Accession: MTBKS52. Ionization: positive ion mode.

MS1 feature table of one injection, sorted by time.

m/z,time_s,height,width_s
613.546,1003,5.3e1,4
399.309,1003,4.7e1,4
719.693,1003,3.5e1,5
548.525,1004,1.0e2,5
265.967,1004,9.2e1,13
686.656,1004,6.5e1,4
146.978,1004,5.2e1,3
512.517,1004,7.7e1,6
700.668,1004,6.4e1,7
670.608,1004,5.8e1,3
698.642,1004,4.8e1,6
593.555,1005,9.2e1,4
623.614,1005,8.5e1,6
513.503,1005,3.7e1,3
469.916,1005,3.5e1,5
427.311,1005,2.6e1,7
634.868,1005,6.3e1,3
706.709,1005,6.2e1,4
718.724,1005,5.5e1,7
687.609,1006,3.2e1,3
468.432,1006,2.5e1,3
752.762,1006,1.8e1,4
664.667,1006,1.0e2,6
549.519,1006,6.4e1,5
693.659,1006,4.9e1,4
326.871,1006,3.2e1,5
658.618,1007,9.5e1,6
488.417,1007,2.7e1,5
489.412,1007,2.4e1,3
514.574,1008,2.7e1,5
626.668,1008,5.5e1,4
643.566,1008,5.2e1,4
678.674,1009,9.6e1,4
506.475,1009,5.8e1,4
565.542,1009,9.5e1,9
494.470,1009,5.7e1,4
688.664,1010,9.0e1,3
663.663,1010,7.3e1,7
102.088,1010,3.9e1,4
574.525,1010,1.0e2,5
675.642,1010,5.8e1,4
526.534,1011,1.0e2,9
512.509,1011,8.7e1,6
694.682,1011,6.3e1,5
587.517,1011,5.8e1,3
714.656,1011,4.8e1,7
705.706,1011,3.6e1,3
598.488,1011,3.3e1,8
499.365,1011,2.2e1,5
561.497,1012,8.6e1,5
595.574,1013,1.0e2,6
642.603,1013,8.8e1,6
539.538,1013,7.3e1,8
555.551,1013,6.1e1,7
102.084,1013,3.2e1,4
547.483,1013,5.9e1,5
770.839,1013,4.3e1,8
537.903,1013,4.0e1,5
617.560,1014,9.3e1,8
688.656,1014,8.8e1,5
572.524,1014,6.8e1,4
573.491,1014,4.3e1,4
710.747,1014,2.6e1,5
466.436,1014,4.0e1,4
530.848,1014,3.0e1,7
522.508,1015,9.6e1,5
686.652,1015,8.5e1,6
546.501,1015,7.2e1,8
525.493,1015,6.4e1,5
129.987,1015,3.8e1,13
633.614,1015,8.9e1,5
696.673,1015,6.9e1,5
673.626,1015,5.7e1,3
758.718,1015,3.0e1,6
672.631,1016,1.0e2,7
265.965,1016,9.8e1,4
661.629,1016,7.9e1,7
766.742,1016,2.5e1,4
551.528,1016,7.9e1,5
700.675,1016,7.4e1,3
362.931,1016,7.0e1,6
705.701,1016,4.4e1,4
521.493,1016,4.3e1,3
566.903,1017,7.9e1,5
667.694,1017,4.2e1,4
516.446,1017,3.8e1,5
561.511,1017,6.3e1,4
547.492,1017,5.8e1,3
482.476,1017,5.0e1,5
838.820,1017,3.7e1,7
655.656,1017,3.2e1,4
144.987,1018,9.0e1,6
614.560,1018,7.5e1,3
514.518,1018,4.9e1,8
487.357,1018,4.3e1,4
571.459,1018,3.6e1,2
284.186,1019,7.0e1,4
686.427,1019,4.5e1,6
532.493,1019,5.5e1,3
716.688,1019,4.9e1,4
